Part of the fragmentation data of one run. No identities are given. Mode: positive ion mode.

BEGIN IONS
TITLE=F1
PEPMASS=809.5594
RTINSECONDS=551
133.0850 1
809.5590 100
END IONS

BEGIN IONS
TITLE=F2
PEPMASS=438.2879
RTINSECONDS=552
437.2366 30
438.2898 100
END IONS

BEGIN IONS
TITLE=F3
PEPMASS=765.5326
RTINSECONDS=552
765.5327 100
END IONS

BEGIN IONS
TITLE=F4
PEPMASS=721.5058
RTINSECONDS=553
721.5038 100
END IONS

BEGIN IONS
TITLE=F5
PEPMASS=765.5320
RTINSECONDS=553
762.5828 1
765.5306 100
END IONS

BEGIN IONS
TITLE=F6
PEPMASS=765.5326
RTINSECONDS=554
133.0869 1
765.5320 100
END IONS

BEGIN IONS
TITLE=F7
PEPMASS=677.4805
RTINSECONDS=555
677.4798 100
677.6079 1
END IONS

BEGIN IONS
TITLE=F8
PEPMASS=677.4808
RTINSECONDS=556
677.4794 100
END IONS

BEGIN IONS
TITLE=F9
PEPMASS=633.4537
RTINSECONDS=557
633.4542 100
END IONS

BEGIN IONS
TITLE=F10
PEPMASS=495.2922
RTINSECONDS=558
413.3226 25
414.3258 9
437.2144 6
439.2228 3
465.2434 4
467.2523 4
493.2756 44
495.2919 100
END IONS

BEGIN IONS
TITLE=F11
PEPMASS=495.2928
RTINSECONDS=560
413.3239 95
414.3288 41
415.3299 9
437.2137 10
465.2445 8
465.3376 4
493.2776 100
495.2920 86
END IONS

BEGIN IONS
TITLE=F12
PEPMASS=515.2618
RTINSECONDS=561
142.9380 12
347.2495 2
395.3123 7
396.3125 2
435.3054 4
436.3049 2
513.3484 3
515.2624 100
END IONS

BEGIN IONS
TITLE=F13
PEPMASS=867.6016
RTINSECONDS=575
133.0876 5
867.5994 100
END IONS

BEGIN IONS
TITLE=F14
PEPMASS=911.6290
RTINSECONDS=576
911.6290 100
END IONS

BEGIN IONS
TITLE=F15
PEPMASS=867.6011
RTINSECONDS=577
867.6017 100
END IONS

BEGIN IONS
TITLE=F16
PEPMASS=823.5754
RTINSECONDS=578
133.0919 2
823.5735 100
END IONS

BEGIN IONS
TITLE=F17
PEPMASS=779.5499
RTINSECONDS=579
184.0719 3
779.5483 100
END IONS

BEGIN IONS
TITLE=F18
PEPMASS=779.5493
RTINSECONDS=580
184.0744 4
779.5474 100
END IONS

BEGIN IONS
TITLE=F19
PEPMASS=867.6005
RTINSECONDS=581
177.1064 6
867.5991 100
END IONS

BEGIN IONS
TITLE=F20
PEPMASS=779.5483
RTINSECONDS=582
133.0880 2
184.0731 1
779.5469 100
END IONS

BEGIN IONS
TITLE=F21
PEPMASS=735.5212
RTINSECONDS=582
133.0871 2
184.0745 2
735.5202 100
END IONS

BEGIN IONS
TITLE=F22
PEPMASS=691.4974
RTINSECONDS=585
691.4966 100
END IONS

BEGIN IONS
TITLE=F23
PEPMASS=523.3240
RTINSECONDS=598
465.2451 4
467.2620 7
481.3624 2
521.3084 41
523.3231 100
END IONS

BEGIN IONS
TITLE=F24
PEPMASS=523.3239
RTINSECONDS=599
465.2378 5
466.2440 4
467.2595 4
521.3063 49
523.3234 100
END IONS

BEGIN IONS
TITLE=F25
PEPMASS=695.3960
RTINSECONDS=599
309.2776 3
311.2923 3
637.3204 4
639.3386 4
640.3425 3
665.3459 6
667.3651 7
668.3816 4
693.3796 80
695.3956 100
END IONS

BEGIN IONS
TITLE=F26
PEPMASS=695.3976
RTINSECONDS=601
311.2902 5
666.3525 6
668.3722 5
693.3829 98
695.3959 100
END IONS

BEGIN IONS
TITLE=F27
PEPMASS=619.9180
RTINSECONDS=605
133.0866 100
188.1023 47
255.2312 74
277.2173 59
323.2564 50
565.3031 83
617.4597 80
END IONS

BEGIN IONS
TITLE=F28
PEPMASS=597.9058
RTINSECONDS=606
133.0877 62
229.0845 100
END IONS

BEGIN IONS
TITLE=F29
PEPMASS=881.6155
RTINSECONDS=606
881.4758 5
881.6155 100
END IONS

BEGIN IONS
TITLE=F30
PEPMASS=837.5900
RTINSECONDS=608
184.0759 3
837.5876 100
END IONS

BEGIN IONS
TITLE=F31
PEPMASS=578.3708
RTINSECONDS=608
133.0862 6
578.3704 100
END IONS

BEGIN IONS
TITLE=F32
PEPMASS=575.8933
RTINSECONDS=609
133.0849 100
144.0742 90
166.0895 87
233.1940 56
573.3115 70
573.4348 78
END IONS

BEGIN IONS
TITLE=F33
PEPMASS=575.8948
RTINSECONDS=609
563.3550 61
573.4363 100
END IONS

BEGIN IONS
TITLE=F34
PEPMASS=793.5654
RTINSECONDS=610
184.0718 2
793.5659 100
END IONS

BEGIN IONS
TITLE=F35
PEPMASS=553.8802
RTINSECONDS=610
121.0627 80
177.1112 92
199.1688 95
233.1889 100
END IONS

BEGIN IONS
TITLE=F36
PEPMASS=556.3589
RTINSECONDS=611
165.0886 4
177.1132 3
287.1488 4
556.3594 100
END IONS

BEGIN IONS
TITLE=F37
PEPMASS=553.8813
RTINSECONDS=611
121.0640 58
199.1709 46
277.2146 54
551.3613 100
END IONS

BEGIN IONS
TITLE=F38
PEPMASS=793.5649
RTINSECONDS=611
233.1914 3
793.5632 100
END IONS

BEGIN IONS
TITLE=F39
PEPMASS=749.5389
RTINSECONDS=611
749.4176 3
749.5374 100
END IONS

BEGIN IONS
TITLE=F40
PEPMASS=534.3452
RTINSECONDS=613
281.2951 7
282.2888 9
534.3457 100
END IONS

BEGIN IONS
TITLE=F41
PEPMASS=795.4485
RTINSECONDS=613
184.0736 3
739.3885 4
793.4338 77
793.5646 9
795.4507 100
END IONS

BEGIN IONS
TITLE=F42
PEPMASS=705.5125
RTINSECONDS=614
133.0832 1
184.0697 2
705.5114 100
END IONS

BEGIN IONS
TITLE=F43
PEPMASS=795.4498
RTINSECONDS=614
793.4365 64
795.4490 100
END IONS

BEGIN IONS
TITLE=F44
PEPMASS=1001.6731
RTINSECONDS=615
133.0875 3
177.1140 3
390.3398 2
997.7244 5
998.7264 4
1001.6726 100
END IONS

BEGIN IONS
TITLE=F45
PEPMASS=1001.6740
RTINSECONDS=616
390.3401 3
997.7076 4
998.7242 4
1001.6714 100
END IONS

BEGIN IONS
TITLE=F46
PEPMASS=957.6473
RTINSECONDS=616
133.0860 4
177.1148 3
954.6803 3
957.6470 100
END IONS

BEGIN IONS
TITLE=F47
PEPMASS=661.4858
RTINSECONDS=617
661.4856 100
END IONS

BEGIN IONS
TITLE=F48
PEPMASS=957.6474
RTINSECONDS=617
133.0872 2
177.1133 2
178.1150 3
953.6995 2
954.6963 2
957.6465 100
END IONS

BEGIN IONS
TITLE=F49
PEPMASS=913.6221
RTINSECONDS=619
133.0855 4
277.2203 2
910.6742 3
913.6207 100
END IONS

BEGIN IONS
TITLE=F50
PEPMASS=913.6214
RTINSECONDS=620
133.0839 3
910.6653 3
913.6216 100
END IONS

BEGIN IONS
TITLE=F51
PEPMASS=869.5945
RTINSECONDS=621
133.0860 2
165.0939 2
865.6405 2
869.5942 100
END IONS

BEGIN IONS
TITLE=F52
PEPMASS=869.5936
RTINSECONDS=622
133.0853 2
177.1131 2
865.6423 2
866.6509 2
869.5920 100
END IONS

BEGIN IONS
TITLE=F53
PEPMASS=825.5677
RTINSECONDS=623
133.0851 2
821.6076 2
823.4875 3
825.5689 100
END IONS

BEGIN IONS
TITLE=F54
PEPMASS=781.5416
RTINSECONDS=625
184.0746 5
779.4524 2
781.5422 100
END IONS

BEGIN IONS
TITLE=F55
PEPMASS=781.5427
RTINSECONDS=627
184.0730 7
779.4493 2
781.5419 100
END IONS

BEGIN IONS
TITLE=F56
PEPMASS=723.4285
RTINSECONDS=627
666.3555 4
667.3633 5
668.3701 3
693.3909 3
695.3890 3
696.3939 3
721.4100 59
723.4286 100
END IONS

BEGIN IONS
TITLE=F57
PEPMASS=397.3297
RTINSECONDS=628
175.0154 23
397.3293 100
END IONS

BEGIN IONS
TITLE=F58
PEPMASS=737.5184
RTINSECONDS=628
735.6107 2
737.5171 100
END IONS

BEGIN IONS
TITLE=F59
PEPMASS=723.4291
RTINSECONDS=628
621.3253 2
665.3409 3
666.3619 2
667.3675 5
693.3774 2
695.3898 3
721.4124 58
723.4277 100
END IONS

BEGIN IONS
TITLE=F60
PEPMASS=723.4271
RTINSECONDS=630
665.3436 4
666.3464 2
667.3651 6
668.3630 2
695.3993 4
721.4126 64
723.4276 100
END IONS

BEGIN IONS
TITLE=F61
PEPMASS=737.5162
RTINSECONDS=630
734.5506 5
737.5153 100
END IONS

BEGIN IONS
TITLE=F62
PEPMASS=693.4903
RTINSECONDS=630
691.4665 3
693.4892 100
END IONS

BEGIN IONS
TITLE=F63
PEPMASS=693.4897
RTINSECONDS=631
311.2953 2
561.3854 3
691.4083 2
691.5226 3
693.4894 100
END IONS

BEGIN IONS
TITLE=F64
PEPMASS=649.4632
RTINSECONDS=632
283.2622 19
284.2683 3
297.2464 2
307.2644 5
311.2938 2
323.2521 2
649.4635 100
END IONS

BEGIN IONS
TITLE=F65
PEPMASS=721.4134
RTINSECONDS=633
665.3584 6
695.3906 5
721.4133 100
END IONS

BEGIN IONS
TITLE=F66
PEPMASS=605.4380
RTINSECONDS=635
255.2270 3
603.4081 11
603.9077 11
605.4390 100
END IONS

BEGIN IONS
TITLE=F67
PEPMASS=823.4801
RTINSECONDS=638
767.4474 5
821.4671 59
823.4820 100
END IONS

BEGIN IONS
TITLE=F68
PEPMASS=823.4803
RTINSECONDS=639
767.4092 6
795.4401 4
821.4651 63
823.4821 100
END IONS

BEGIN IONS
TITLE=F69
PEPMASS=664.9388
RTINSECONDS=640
133.0840 8
177.1117 5
297.2773 7
311.2975 7
664.9362 100
END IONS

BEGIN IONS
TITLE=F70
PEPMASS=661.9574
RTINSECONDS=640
133.0854 37
144.0768 12
177.1131 14
188.1032 12
421.2388 9
659.4676 100
END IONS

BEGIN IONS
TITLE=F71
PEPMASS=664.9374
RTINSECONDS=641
133.0854 8
144.0791 13
166.0889 8
177.1119 7
297.2806 9
664.9377 100
END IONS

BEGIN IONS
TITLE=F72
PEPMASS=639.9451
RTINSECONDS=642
133.0854 100
144.0771 63
166.0877 32
177.1111 46
221.1365 24
311.2943 24
333.1882 29
354.3317 24
419.2218 26
END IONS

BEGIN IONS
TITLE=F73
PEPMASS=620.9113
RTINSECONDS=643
133.0870 10
144.0769 8
620.9100 100
END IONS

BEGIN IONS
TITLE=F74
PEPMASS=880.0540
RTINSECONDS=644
133.0886 7
177.1139 6
203.1411 20
613.3402 6
657.3586 8
701.3983 8
829.5332 5
873.5430 6
877.5667 7
880.0527 100
END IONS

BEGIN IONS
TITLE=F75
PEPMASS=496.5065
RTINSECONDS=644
283.2603 8
311.2939 100
312.2984 25
313.3009 5
496.5082 32
END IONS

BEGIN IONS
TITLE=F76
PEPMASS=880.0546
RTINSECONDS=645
133.0855 9
159.0841 7
188.1047 5
203.1422 11
204.1449 7
463.2450 5
613.3503 6
745.4067 5
877.5740 6
880.0553 100
END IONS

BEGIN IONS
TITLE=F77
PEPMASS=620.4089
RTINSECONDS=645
133.0853 5
177.1132 6
199.0913 5
283.2584 4
620.4092 100
END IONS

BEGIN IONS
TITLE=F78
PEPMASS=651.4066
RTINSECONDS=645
283.2616 24
284.2689 3
311.2929 8
323.2602 9
325.2756 7
593.3314 4
595.3461 5
596.3408 4
649.3900 49
651.4049 100
END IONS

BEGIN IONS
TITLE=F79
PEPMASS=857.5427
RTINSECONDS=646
133.0853 14
166.0912 4
177.1128 5
203.1417 16
525.2877 5
569.3174 4
829.5233 5
830.5256 4
855.0504 4
857.5380 100
END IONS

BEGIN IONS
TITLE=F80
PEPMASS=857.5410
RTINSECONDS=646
133.0860 12
177.1122 8
203.1439 17
569.3087 5
613.3389 5
657.3673 5
741.4628 6
855.0546 6
855.5641 5
857.5396 100
END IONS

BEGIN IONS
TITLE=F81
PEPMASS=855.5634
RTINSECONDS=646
133.0856 82
177.1127 39
203.1420 100
569.3137 45
657.3737 27
701.3950 36
771.4398 25
785.4994 31
829.5254 32
855.5608 39
END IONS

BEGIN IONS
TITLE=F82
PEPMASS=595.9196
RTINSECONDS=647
102.0671 62
133.0860 100
144.0763 54
166.0908 71
177.1131 92
333.1906 75
421.2373 45
594.3786 54
END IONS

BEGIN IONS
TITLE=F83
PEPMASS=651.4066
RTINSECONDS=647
171.1358 6
283.2623 21
284.2661 4
297.2414 4
323.2563 10
325.2746 5
595.3462 8
649.3909 48
649.5231 4
651.4079 100
END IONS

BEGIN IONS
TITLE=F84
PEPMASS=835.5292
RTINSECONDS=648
133.0865 7
177.1134 4
203.1421 9
525.2870 4
569.3129 4
613.3414 4
741.4631 5
785.5008 4
829.5283 3
835.5278 100
END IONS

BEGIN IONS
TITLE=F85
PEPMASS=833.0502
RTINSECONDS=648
133.0869 70
177.1116 29
203.1444 100
217.1590 22
569.3141 27
613.3406 39
657.3657 33
785.5018 24
829.5291 28
833.0517 28
END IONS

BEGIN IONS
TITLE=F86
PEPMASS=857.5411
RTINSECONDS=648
133.0845 6
144.0755 5
166.0910 6
177.1124 7
203.1434 14
247.1721 5
570.3186 4
745.4155 5
789.4543 5
857.5390 100
END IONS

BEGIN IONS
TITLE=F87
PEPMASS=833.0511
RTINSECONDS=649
133.0861 70
177.1136 27
203.1439 100
217.1601 22
221.1373 20
569.3143 22
613.3392 24
701.3896 27
785.4881 19
833.0509 24
END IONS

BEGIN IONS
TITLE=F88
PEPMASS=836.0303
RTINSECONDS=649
133.0861 8
177.1144 7
203.1422 17
219.1736 5
375.1986 4
613.3343 5
657.3685 5
701.3906 4
727.4197 4
836.0287 100
END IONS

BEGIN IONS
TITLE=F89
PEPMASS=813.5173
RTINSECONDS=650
133.0870 5
177.1137 6
203.1431 10
525.2883 5
569.3170 5
613.3358 5
657.3661 4
785.5077 5
811.5432 4
813.5158 100
END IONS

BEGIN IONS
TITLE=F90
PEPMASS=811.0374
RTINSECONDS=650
133.0864 51
175.0942 23
177.1134 49
203.1447 100
217.1586 23
569.3149 29
613.3391 23
701.3879 24
741.4772 27
785.5005 31
END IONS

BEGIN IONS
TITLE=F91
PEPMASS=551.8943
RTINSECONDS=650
133.0869 100
144.0783 61
166.0910 53
177.1137 83
199.1668 58
227.2014 56
255.2328 71
283.2633 45
311.2939 74
377.2163 43
END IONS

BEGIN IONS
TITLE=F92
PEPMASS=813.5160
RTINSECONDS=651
133.0867 3
203.1437 12
569.3117 5
613.3391 4
657.3633 4
658.3619 3
701.3901 3
785.4904 3
811.0352 3
813.5148 100
END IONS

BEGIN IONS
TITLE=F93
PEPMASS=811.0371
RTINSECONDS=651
131.0736 25
133.0858 66
175.0954 28
177.1128 61
203.1436 100
525.2888 26
569.3118 34
613.3423 44
657.3635 28
741.4742 31
END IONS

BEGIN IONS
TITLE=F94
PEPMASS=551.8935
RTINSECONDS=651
133.0869 78
144.0766 52
177.1127 66
221.1388 65
227.2006 85
255.2295 100
283.2618 84
311.2948 60
377.2191 80
421.2460 51
END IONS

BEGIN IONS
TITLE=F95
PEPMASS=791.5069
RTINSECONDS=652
133.0860 5
177.1131 4
203.1440 10
217.1577 3
569.3120 6
613.3427 4
697.4443 3
727.4227 3
785.5046 5
791.5035 100
END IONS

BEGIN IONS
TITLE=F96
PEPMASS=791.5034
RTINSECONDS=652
133.0862 6
203.1443 12
481.2603 4
525.2874 4
569.3136 5
613.3379 4
657.3685 3
697.4511 5
741.4728 4
791.5013 100
END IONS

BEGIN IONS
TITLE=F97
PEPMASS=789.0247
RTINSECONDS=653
133.0871 69
175.0971 24
177.1138 50
203.1439 100
525.2823 34
569.3116 34
613.3389 35
697.4435 29
741.4778 34
785.5005 34
END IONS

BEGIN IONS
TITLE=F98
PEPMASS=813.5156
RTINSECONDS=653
131.0715 4
133.0641 3
133.0861 3
155.0648 4
177.1136 3
203.1434 14
657.3636 4
701.3957 3
742.4710 4
813.5140 100
END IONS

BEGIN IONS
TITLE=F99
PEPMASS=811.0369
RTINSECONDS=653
133.0835 35
166.0906 31
175.0992 23
177.1128 41
184.0741 22
203.1443 100
569.3207 22
657.3598 22
701.3879 33
745.4182 31
END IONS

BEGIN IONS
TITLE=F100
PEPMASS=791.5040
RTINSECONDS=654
133.0866 6
177.1161 3
199.0949 3
203.1442 7
481.2640 3
613.3381 4
657.3666 4
701.3902 3
785.5044 4
791.5013 100
END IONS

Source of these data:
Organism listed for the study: Homo sapiens
MS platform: maXis
Preparation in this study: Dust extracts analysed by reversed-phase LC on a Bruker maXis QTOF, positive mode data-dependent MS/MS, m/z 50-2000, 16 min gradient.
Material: child mattress dust
Health: no asthma
Study: Mattress Dust
